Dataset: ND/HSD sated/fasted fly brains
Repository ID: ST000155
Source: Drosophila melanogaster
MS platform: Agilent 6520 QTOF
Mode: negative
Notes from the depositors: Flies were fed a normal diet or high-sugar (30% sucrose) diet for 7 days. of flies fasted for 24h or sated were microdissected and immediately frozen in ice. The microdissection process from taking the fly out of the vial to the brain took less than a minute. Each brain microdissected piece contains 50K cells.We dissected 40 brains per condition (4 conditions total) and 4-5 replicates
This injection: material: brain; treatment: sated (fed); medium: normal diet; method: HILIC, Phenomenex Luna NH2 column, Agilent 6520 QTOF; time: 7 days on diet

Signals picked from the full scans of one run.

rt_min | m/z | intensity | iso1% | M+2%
12.07 | 258.847 | 3.9e3 | - | -
12.07 | 256.850 | 3.6e3 | - | -
12.09 | 116.971 | 9.8e3 | - | -
12.09 | 232.923 | 3.2e3 | - | -
12.11 | 198.892 | 2.7e3 | - | -
12.12 | 152.938 | 3.6e3 | - | -
12.12 | 304.856 | 2.8e3 | - | -
12.14 | 320.971 | 2.6e3 | - | -
12.16 | 362.976 | 2.8e3 | - | -
12.17 | 305.022 | 8.9e3 | - | -
12.17 | 176.043 | 3.9e3 | - | -
12.17 | 386.940 | 3.6e3 | - | -
12.19 | 141.016 | 1.0e5 | - | -
12.19 | 223.019 | 6.2e3 | 10 | -
12.19 | 304.938 | 5.0e3 | 10 | 34
12.19 | 222.935 | 4.1e3 | - | -
12.19 | 246.897 | 3.4e3 | - | -
12.21 | 387.024 | 5.7e3 | - | -
12.21 | 118.969 | 4.2e3 | - | -
12.22 | 345.014 | 6.4e3 | - | -
12.22 | 280.972 | 2.8e3 | - | -
12.24 | 410.986 | 6.0e3 | - | -
12.24 | 181.008 | 4.0e3 | - | -
12.27 | 352.861 | 3.3e3 | - | -
12.27 | 263.011 | 3.0e3 | - | -
12.27 | 450.976 | 2.4e3 | - | -
12.29 | 142.020 | 5.3e3 | - | -
12.29 | 262.934 | 2.6e3 | - | -
12.31 | 59.015 | 2.3e4 | 4 | -
12.31 | 368.975 | 4.4e3 | - | -
12.31 | 286.972 | 4.3e3 | - | -
12.31 | 427.015 | 2.9e3 | - | -
12.31 | 286.899 | 2.5e3 | - | -
12.32 | 246.980 | 1.1e4 | - | -
12.34 | 492.988 | 2.8e3 | - | -
12.39 | 328.983 | 9.7e3 | - | -
12.44 | 352.943 | 3.3e3 | - | -
12.49 | 218.103 | 4.8e3 | - | -
12.56 | 185.993 | 8.1e3 | - | -
12.56 | 314.022 | 3.9e3 | 14 | -
12.56 | 313.938 | 2.4e3 | - | -
12.57 | 207.975 | 3.5e3 | - | -
12.57 | 187.990 | 2.8e3 | - | -
12.59 | 210.037 | 1.6e4 | - | -
12.59 | 323.022 | 3.3e3 | - | -
12.59 | 340.106 | 3.0e3 | 27 | -
12.61 | 128.035 | 2.1e5 | 6 | -
12.61 | 279.059 | 1.3e4 | 11 | -
12.61 | 301.041 | 3.2e3 | - | -
12.61 | 272.011 | 2.3e3 | - | -
12.62 | 150.016 | 2.7e4 | - | -
12.62 | 190.009 | 4.2e3 | 10 | -
12.62 | 361.946 | 2.8e3 | - | -
12.62 | 295.973 | 2.4e3 | - | -
12.64 | 232.019 | 7.2e3 | - | -
12.64 | 255.980 | 5.7e3 | - | -
12.64 | 246.004 | 3.0e3 | - | -
12.79 | 270.940 | 3.2e3 | - | -
12.81 | 204.969 | 4.1e3 | - | -
12.87 | 334.896 | 2.5e3 | - | -
12.91 | 198.965 | 3.9e3 | - | -
12.92 | 176.983 | 1.4e4 | - | -
12.92 | 345.012 | 2.5e3 | - | -
13.01 | 188.938 | 9.3e3 | - | -
13.01 | 294.902 | 4.7e3 | - | -
13.07 | 228.931 | 3.3e3 | - | -
13.09 | 254.958 | 2.8e3 | - | -
13.32 | 254.960 | 2.7e3 | - | -
13.37 | 122.967 | 3.3e3 | - | -
13.37 | 156.952 | 3.0e3 | - | -
13.41 | 194.939 | 3.5e3 | - | -
13.61 | 135.029 | 6.0e3 | - | -
13.71 | 255.107 | 2.7e3 | - | -
13.76 | 195.085 | 5.0e3 | 10 | -
13.89 | 207.069 | 3.7e3 | - | -
13.91 | 173.104 | 2.0e4 | - | -
13.97 | 131.082 | 6.1e3 | - | -
13.97 | 116.963 | 4.9e3 | - | -
13.97 | 204.913 | 2.8e3 | - | -
14.09 | 978.986 | 3.6e3 | 86 | -
14.11 | 151.026 | 4.5e3 | 16 | -
14.24 | 174.953 | 2.3e3 | - | -
14.27 | 964.970 | 3.5e3 | 96 | -
14.39 | 195.051 | 4.6e3 | 11 | -
14.47 | 195.083 | 3.6e3 | - | -
14.59 | 337.077 | 1.7e4 | 17 | 5
14.82 | 154.947 | 1.6e4 | - | -
14.82 | 136.937 | 4.3e3 | - | -
15.12 | 173.957 | 3.1e3 | - | -
15.15 | 145.098 | 2.5e4 | - | -
15.24 | 174.955 | 2.4e3 | - | -
15.25 | 210.917 | 2.5e3 | - | -
15.44 | 210.915 | 2.7e3 | - | -
15.49 | 232.924 | 9.0e3 | - | -
15.55 | 210.916 | 2.4e3 | - | -
15.65 | 132.030 | 1.0e5 | - | -
15.65 | 154.012 | 1.0e4 | - | -
15.65 | 88.041 | 2.4e3 | - | -
15.67 | 287.049 | 7.3e3 | 13 | -
15.67 | 115.003 | 5.5e3 | - | -
